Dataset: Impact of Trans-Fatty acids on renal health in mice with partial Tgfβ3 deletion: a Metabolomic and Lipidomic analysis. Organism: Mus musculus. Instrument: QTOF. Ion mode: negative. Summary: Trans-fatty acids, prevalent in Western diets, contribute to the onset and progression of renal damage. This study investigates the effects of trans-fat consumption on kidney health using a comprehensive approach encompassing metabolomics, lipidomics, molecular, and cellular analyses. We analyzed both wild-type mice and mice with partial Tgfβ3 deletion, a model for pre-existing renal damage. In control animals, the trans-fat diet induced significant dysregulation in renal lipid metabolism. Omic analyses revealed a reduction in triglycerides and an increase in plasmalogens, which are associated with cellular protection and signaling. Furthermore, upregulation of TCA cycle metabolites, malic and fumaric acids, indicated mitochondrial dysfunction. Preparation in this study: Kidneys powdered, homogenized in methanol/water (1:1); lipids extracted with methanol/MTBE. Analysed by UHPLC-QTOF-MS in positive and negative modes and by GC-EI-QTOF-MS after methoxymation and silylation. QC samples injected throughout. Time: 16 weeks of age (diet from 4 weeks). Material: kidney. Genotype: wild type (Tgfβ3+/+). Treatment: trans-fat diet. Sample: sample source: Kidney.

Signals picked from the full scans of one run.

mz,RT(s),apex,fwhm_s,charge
520.385,143,1.0e3,6,-
664.299,143,9.3e2,20,-
256.953,144,1.4e3,35,-
640.300,144,1.3e3,11,-
145.897,144,1.0e3,32,-
305.216,145,3.3e3,10,1
353.210,145,2.9e3,20,1
616.300,145,2.3e3,11,1
632.319,145,2.2e3,12,1
225.917,145,1.1e3,94,-
553.313,145,1.0e3,10,-
327.034,145,9.2e2,132,-
683.386,147,3.7e3,7,1
557.289,148,4.0e3,8,1
709.254,148,1.0e3,14,-
637.380,148,9.3e2,8,-
154.975,149,2.5e3,255,-
469.284,150,4.0e3,7,1
330.031,150,2.0e3,126,-
211.021,150,1.4e3,145,-
352.856,150,1.4e3,75,-
407.188,151,1.7e3,9,-
235.925,151,1.5e3,21,-
513.310,152,1.8e3,8,-
388.253,153,3.1e3,12,1
271.228,153,9.6e2,10,-
737.140,155,4.2e3,17,1
656.378,156,2.2e3,9,1
415.226,156,1.1e3,15,-
582.340,157,1.7e3,7,1
550.253,157,1.1e3,7,-
597.201,157,9.9e2,7,-
520.267,158,3.2e3,10,1
146.956,158,1.4e3,9,-
552.203,158,1.1e3,7,-
670.394,159,1.7e3,9,1
653.302,159,1.3e3,8,-
638.367,159,1.3e3,7,1
285.039,159,9.4e2,71,-
332.174,159,9.2e2,10,-
